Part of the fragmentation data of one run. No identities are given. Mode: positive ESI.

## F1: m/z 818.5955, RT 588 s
86.0957	4.1
124.9999	2.7
146.9783	13.4
184.0706	100.0
185.0715	11.1
552.3351	2.9
613.5438	2.4
631.5593	20.8
632.5565	6.8
635.5364	4.6
636.5359	3.9
683.5911	2.3
757.4913	2.6
759.5210	25.1
760.5219	13.6
761.5229	3.1
763.5102	2.9
818.5928	19.5

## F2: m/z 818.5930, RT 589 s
86.0952	6.7
125.0010	2.4
146.9784	13.9
184.0706	100.0
185.0752	9.4
186.0750	3.2
613.5559	3.1
631.5616	15.2
632.5688	6.5
635.5348	4.4
683.5854	2.1
759.5200	28.6
760.5270	8.4
761.5295	2.7
818.5931	21.1

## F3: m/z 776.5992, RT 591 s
124.9981	2.4
146.9802	3.4
184.0702	100.0
185.0732	9.5
598.5441	12.1
599.5507	3.0
722.5358	13.0
774.5911	8.8

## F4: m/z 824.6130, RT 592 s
86.0984	2.5
146.9783	5.5
184.0706	100.0
185.0736	6.5
397.3657	5.8
639.5265	3.4
683.5887	14.9
684.5961	6.8
685.5959	2.3
707.4904	6.0
708.5012	2.5
763.5274	3.6
764.5128	2.4
766.5683	9.4
767.5659	5.9
821.6023	5.9
822.6073	10.5

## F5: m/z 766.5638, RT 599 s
124.9973	3.3
146.9795	11.9
184.0708	100.0
185.0736	3.7
279.2643	3.8
561.5174	3.0
583.5023	2.2
707.4909	18.3
708.4927	8.6
709.4968	2.9
766.5640	17.7

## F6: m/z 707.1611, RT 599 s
184.0668	1.8
300.0628	1.6
566.5645	1.5
705.5126	1.5
707.1603	100.0

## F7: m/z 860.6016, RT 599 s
86.0941	11.0
146.9795	60.0
184.0723	8.9
207.9923	8.5
266.9947	5.4
283.9940	12.3
655.5565	15.8
656.5670	10.1
677.5364	66.1
678.5466	31.0
679.5327	5.6
733.5020	12.6
734.5091	5.4
792.5822	27.0
793.5773	11.9
796.5682	6.7
801.5338	70.6
802.5399	31.4
803.5570	6.0
857.1799	10.2
858.1859	10.6
860.6031	100.0

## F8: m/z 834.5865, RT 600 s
124.9984	2.0
146.9801	7.4
184.0705	100.0
185.0757	4.8
651.5246	5.3
652.5284	2.3
707.4924	2.4
766.5631	5.6
767.5652	2.7
775.5194	5.2
776.5207	2.5
781.6097	2.2
834.5897	10.4

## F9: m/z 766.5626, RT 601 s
124.9991	2.1
146.9801	14.1
184.0708	100.0
185.0733	4.1
279.2614	4.0
561.5171	3.1
583.4968	2.6
627.5321	2.5
707.4912	19.9
708.4971	9.0
709.4954	2.4
766.5619	16.6

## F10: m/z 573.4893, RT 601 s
184.8849	5.0
573.4914	100.0

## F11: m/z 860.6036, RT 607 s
86.0929	4.2
146.9801	70.4
164.9902	4.6
184.0686	5.9
264.2658	4.9
283.9951	12.5
517.2653	8.5
655.5550	21.3
656.5634	9.8
657.5653	4.1
677.5414	72.1
678.5474	34.5
679.5507	9.5
733.5025	11.3
792.5817	13.3
793.5851	6.7
801.5299	65.4
802.5373	38.1
803.5427	5.8
857.1732	4.3
858.1750	5.0
860.6046	100.0

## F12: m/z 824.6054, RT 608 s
146.9805	10.5
184.0714	100.0
185.0753	6.2
397.3593	6.3
398.3638	4.3
599.5505	3.4
683.5906	14.2
684.5889	10.4
707.4981	5.4
722.5497	3.2
766.5662	10.0
767.5703	4.5
781.6011	5.5
821.6130	4.9
822.6057	7.7
822.6452	7.5

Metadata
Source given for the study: food metagenome
Mass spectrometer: maXis
Extract: ethanol
Material: turkey
Method: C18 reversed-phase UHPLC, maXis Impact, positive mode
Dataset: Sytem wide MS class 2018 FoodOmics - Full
